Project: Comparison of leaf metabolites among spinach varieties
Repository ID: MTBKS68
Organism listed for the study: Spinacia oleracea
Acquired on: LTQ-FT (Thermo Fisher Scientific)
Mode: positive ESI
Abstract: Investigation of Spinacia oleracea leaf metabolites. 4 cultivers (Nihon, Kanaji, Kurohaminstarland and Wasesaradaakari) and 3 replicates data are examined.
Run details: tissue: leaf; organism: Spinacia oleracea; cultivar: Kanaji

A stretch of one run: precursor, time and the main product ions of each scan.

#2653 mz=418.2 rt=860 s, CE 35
400.1 9
382.0 3
364.2 2
286.0 8
268.1 4
256.2 3
250.0 2
238.1 100
202.2 3
148.2 8
147.3 1
130.3 2
118.3 1

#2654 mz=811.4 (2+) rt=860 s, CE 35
1223.6 2
1222.6 7
1221.7 3
1166.5 4
1165.5 14
1164.5 9
1067.4 2
1066.4 7
1065.5 3
996.3 2
995.3 2
994.5 2
802.5 2
801.7 2
794.5 3
793.6 9
789.1 6
788.3 11
737.9 5
736.9 100
728.1 7
723.5 3
722.8 10
681.4 3
680.3 56
666.4 13
533.6 2
308.1 2

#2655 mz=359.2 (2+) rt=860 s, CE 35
537.1 4
536.1 26
492.3 7
350.6 6
336.3 100
246.6 2
165.1 15
147.1 2
123.2 1

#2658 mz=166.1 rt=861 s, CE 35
149.1 4
120.2 100

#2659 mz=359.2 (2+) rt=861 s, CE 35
537.2 2
536.1 28
492.2 6
350.6 5
336.2 100
246.7 2
182.1 1
165.2 14
147.2 2
123.2 1
119.2 1

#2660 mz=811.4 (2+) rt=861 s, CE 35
1223.5 4
1222.5 8
1221.5 3
1166.6 8
1165.5 19
1164.6 9
1066.4 9
1065.4 5
995.3 3
994.4 3
801.7 2
794.4 3
793.5 13
788.5 29
737.4 35
736.7 100
728.5 4
727.8 3
722.9 16
681.0 15
680.2 58
671.2 2
666.6 13
666.0 7
611.9 3
456.3 2
439.3 2
308.2 3

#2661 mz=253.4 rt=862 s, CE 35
247.0 93
244.7 26
240.9 59
237.1 23
236.1 30
235.2 100
234.4 25
233.1 13
226.7 20
225.2 85
217.7 15
217.0 15
215.6 20
211.1 60
210.2 29
209.3 36
208.2 66
207.1 33
197.0 43
179.3 16
161.3 13
147.0 17
136.3 71
129.3 24
127.3 50
125.2 12
86.3 13
84.4 20

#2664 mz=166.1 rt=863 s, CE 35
149.1 5
120.2 100

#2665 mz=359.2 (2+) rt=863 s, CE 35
537.2 3
536.1 29
492.2 7
350.6 7
336.3 100
246.8 2
182.2 1
165.1 16
147.3 2
123.2 2

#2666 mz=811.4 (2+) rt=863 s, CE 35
1359.5 2
1223.7 3
1222.6 8
1221.6 3
1166.6 6
1165.5 16
1164.5 6
1067.5 2
1066.5 6
1065.4 4
995.4 3
994.6 3
794.0 7
793.2 5
788.5 21
738.0 4
736.9 100
728.0 4
723.5 3
722.7 13
680.9 14
680.2 41
671.6 3
667.0 4
666.3 12
456.2 2
421.3 2
308.2 2

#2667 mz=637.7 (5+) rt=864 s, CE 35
980.9 1
970.6 2
962.8 1
768.9 100
764.5 12
760.0 2
758.0 2
756.9 3
756.2 2
754.8 2
752.3 1
750.2 2
749.5 2

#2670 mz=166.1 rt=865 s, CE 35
149.1 4
120.2 100

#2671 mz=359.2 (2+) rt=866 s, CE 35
537.2 4
536.1 25
493.2 1
492.2 7
350.6 5
336.3 100
246.7 2
165.3 13
147.2 1
123.3 1
119.3 1

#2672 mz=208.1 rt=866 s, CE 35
199.0 22
196.3 12
190.2 100
188.2 3
187.3 10
185.2 4
184.6 21
180.3 14
179.7 19
170.6 19
167.0 42
166.2 13
162.2 26
152.2 74
151.2 28
150.1 3
149.4 9
148.6 12
146.2 33
145.1 3
138.2 44
134.3 33
133.1 28
125.1 6
124.1 2
122.2 8
90.4 11
89.3 8

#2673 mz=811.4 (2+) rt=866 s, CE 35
1359.9 1
1223.4 2
1222.6 7
1221.8 5
1166.5 7
1165.5 19
1164.5 6
1067.5 3
1066.5 9
1065.5 3
996.6 2
995.5 3
994.4 4
802.1 4
794.3 3
793.6 9
788.5 20
737.5 30
736.8 100
728.2 8
722.9 19
681.9 1
680.4 70
666.9 6
666.2 13
538.4 2
439.0 2
308.2 2

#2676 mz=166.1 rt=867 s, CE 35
149.1 5
120.2 100

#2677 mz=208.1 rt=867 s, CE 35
199.9 3
199.3 6
193.1 4
190.1 100
188.0 3
187.2 12
185.6 13
184.7 30
180.1 7
178.4 8
167.0 30
166.1 15
162.4 27
161.8 6
152.3 73
151.4 55
150.4 11
149.2 16
146.3 24
145.2 19
141.9 6
140.0 6
138.3 40
134.3 55
133.2 25
90.3 17
89.4 14
63.0 3

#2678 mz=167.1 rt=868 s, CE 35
150.2 4
149.2 1
121.2 100
120.3 23

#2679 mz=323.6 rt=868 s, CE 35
315.0 2
300.8 100
268.3 11
233.1 1
165.1 14
147.2 2
119.3 1

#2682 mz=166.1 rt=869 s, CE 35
149.2 4
120.2 100

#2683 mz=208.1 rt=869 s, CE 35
204.9 5
199.3 14
193.3 5
190.1 92
187.2 6
180.2 22
172.2 8
167.1 41
166.0 43
164.0 6
162.7 7
162.1 63
152.2 100
151.2 60
150.3 5
149.4 9
148.3 10
146.2 23
145.3 16
138.3 49
134.2 55
133.1 40
124.5 5
119.3 6
108.1 7
95.2 5
90.3 10
89.2 20

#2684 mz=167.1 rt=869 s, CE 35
150.1 5
149.0 1
121.2 100
120.3 25

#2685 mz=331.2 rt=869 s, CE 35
321.9 1
316.0 2
314.0 1
313.1 3
308.8 1
303.2 1
287.0 2
285.1 1
273.1 1
253.0 2
169.1 1
167.2 1
166.1 100
120.3 13

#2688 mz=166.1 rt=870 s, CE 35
149.1 5
120.2 100

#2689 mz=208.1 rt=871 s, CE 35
200.0 3
199.3 6
193.7 6
191.2 4
190.2 100
187.4 13
185.1 4
180.2 50
177.9 9
175.1 2
173.0 2
172.1 7
167.2 11
166.3 21
165.6 13
164.3 13
162.2 57
152.3 40
151.1 40
149.3 18
146.3 34
145.2 12
138.2 35
134.3 30
133.3 22
112.1 2
90.4 9
89.2 36

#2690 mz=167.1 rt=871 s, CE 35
150.1 6
149.0 1
121.2 100
120.4 26

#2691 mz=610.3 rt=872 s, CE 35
593.2 4
592.2 4
578.3 39
577.1 5
449.2 100
448.2 64
437.2 12
436.2 7
435.4 3
434.3 2
414.4 2
405.2 2
398.2 97
397.2 56
381.1 2
369.2 7
368.3 6
367.3 3
366.3 11
365.2 7
348.2 2
337.3 3
237.3 3
236.4 7
224.3 3
196.2 6
195.2 13
174.1 2

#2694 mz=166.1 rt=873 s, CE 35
149.2 5
120.2 100

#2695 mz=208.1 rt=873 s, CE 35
199.6 5
198.7 10
193.6 6
191.3 7
190.0 78
187.2 4
184.8 10
180.2 17
178.2 3
167.2 12
166.1 18
164.8 2
164.2 9
162.2 25
153.6 9
152.2 100
151.2 39
150.2 7
149.1 9
148.0 3
146.2 39
145.2 21
138.2 42
136.2 5
134.3 42
133.2 35
112.3 5
89.3 15

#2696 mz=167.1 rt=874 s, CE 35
150.2 5
121.2 100
120.3 26

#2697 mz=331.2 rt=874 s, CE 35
322.1 3
316.1 4
313.9 1
313.1 6
312.1 2
303.1 3
300.0 3
290.4 2
287.0 2
285.9 1
285.0 2
256.5 1
255.1 2
252.9 1
242.4 1
213.1 1
191.3 2
185.1 1
181.3 1
169.1 4
167.3 1
166.2 100
134.2 1
120.2 10

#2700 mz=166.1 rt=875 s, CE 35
149.2 4
120.2 100

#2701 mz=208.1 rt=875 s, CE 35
202.0 12
199.2 7
193.2 14
190.1 100
187.2 9
184.7 35
180.1 24
173.2 8
172.2 7
167.2 70
166.1 35
164.2 10
162.1 66
152.2 86
151.2 52
149.2 6
148.2 11
146.3 26
145.3 21
138.2 45
134.3 32
133.3 34
120.3 8
118.5 7
101.1 5
97.2 5
90.3 9
89.1 8

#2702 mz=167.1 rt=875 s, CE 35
150.2 5
121.2 100
120.3 19

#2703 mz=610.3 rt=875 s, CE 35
593.2 5
592.2 4
578.3 32
577.4 7
560.3 2
449.3 100
448.2 59
437.2 14
436.2 8
435.3 6
414.3 2
413.3 2
399.3 2
398.2 96
397.2 57
369.3 7
368.2 9
367.3 2
366.3 11
365.2 7
348.4 2
336.4 2
237.3 3
236.3 7
224.2 2
196.1 4
195.1 17
174.3 2

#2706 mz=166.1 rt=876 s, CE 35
149.1 5
120.2 100

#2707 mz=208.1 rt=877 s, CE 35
199.1 8
193.1 8
190.2 100
187.1 6
184.9 33
180.3 21
173.3 3
167.1 25
166.1 21
162.3 31
160.5 3
152.1 52
151.0 57
149.2 10
146.1 24
145.2 5
144.1 3
138.2 41
137.4 3
136.1 5
134.2 30
133.3 40
124.4 4
118.3 7
113.0 3
106.3 3
90.3 12
89.2 8

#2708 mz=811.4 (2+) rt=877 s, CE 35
1359.7 1
1223.5 3
1222.5 7
1221.4 2
1166.5 5
1165.6 14
1164.5 6
1066.5 6
1065.5 3
995.5 2
994.3 2
801.8 3
793.8 9
788.9 5
788.2 11
780.5 2
737.9 4
736.9 100
728.0 6
722.9 12
680.5 46
679.8 9
666.9 4
666.2 11
610.5 1
555.3 2
456.2 1
308.2 2

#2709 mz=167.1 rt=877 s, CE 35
150.2 5
121.2 100
120.2 19

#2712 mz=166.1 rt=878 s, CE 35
149.2 4
120.2 100

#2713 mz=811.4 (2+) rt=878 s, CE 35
1223.5 2
1222.6 6
1221.8 3
1166.5 6
1165.5 15
1164.5 6
1066.4 7
1065.4 3
995.5 3
994.4 2
802.2 2
794.4 2
793.7 8
788.5 20
737.1 100
736.3 13
728.0 5
723.6 4
722.8 12
681.0 13
680.3 44
671.7 1
667.0 3
666.3 13
555.3 1
456.3 2
421.2 1
308.2 2

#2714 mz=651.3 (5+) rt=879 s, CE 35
899.8 21
899.0 100
893.2 21
883.9 11
795.9 16
791.5 17
788.6 25
784.2 13
777.6 17
772.8 12
770.2 11
767.6 11
766.8 12
762.8 13
756.5 20
754.0 14
748.9 21
642.5 12
639.9 13
638.9 59
637.1 72
635.4 26
633.7 56
630.7 15
629.9 19
624.2 12
622.1 13
279.7 17

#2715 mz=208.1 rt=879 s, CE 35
199.2 18
196.2 7
191.3 6
190.3 100
187.3 19
186.2 4
184.7 16
180.3 23
178.0 2
167.1 56
166.2 23
164.2 11
162.3 23
161.4 8
152.2 66
151.1 31
149.2 10
146.3 33
145.1 13
144.3 7
138.2 45
134.2 17
133.2 16
130.2 4
123.3 8
120.5 6
95.2 4
89.4 18

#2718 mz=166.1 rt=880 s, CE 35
149.2 4
120.2 100

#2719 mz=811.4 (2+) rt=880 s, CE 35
1359.7 2
1223.6 3
1222.5 7
1221.6 2
1166.5 4
1165.5 13
1164.5 7
1137.6 2
1066.5 4
1065.5 4
995.3 2
994.3 2
794.7 2
793.5 7
789.0 5
788.4 10
738.0 3
736.9 100
728.2 5
723.5 4
722.8 13
681.6 4
680.9 10
680.2 51
667.0 4
666.2 13
439.2 2
308.3 2

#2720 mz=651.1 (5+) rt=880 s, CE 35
956.5 11
899.8 35
898.9 100
892.6 11
791.6 14
789.0 12
784.9 16
781.0 12
770.3 17
769.3 11
767.4 12
766.6 11
756.5 13
745.6 12
642.2 23
640.6 13
638.6 40
637.2 51
635.9 12
633.6 52
629.9 29
628.0 22
626.8 11
625.7 11
623.4 12
622.6 11
621.5 11
279.8 23

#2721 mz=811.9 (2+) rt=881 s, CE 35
1223.6 7
1222.5 4
1167.5 2
1166.5 13
1165.5 12
1164.5 7
1067.6 8
1066.4 5
1065.4 2
996.4 2
995.4 3
802.3 2
794.1 12
788.9 28
780.3 3
738.4 3
737.5 100
736.8 47
728.7 10
723.5 15
722.7 7
680.9 46
680.2 23
671.6 3
667.5 2
666.9 9
666.2 8
308.3 3

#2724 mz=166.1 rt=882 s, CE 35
149.2 4
120.2 100

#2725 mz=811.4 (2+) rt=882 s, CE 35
1359.7 2
1223.6 4
1222.6 7
1221.5 4
1166.5 7
1165.5 19
1164.7 10
1067.4 4
1066.4 8
1065.6 5
995.5 4
994.6 3
801.9 2
794.7 3
793.9 9
793.2 5
788.5 26
737.5 31
736.8 100
728.0 8
723.0 13
722.4 3
680.9 16
680.2 58
667.0 5
666.2 16
538.2 2
308.2 3

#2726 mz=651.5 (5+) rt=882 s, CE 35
956.2 20
900.2 15
899.1 100
898.5 16
893.0 19
875.3 17
809.8 16
796.0 15
791.3 16
787.4 14
784.6 14
778.2 17
762.5 16
756.2 14
752.4 19
748.5 14
742.5 17
741.1 16
640.0 19
638.8 75
637.0 60
635.4 25
633.6 39
629.9 28
627.5 15
625.8 14
624.7 22
613.6 14

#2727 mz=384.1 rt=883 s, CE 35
252.1 100
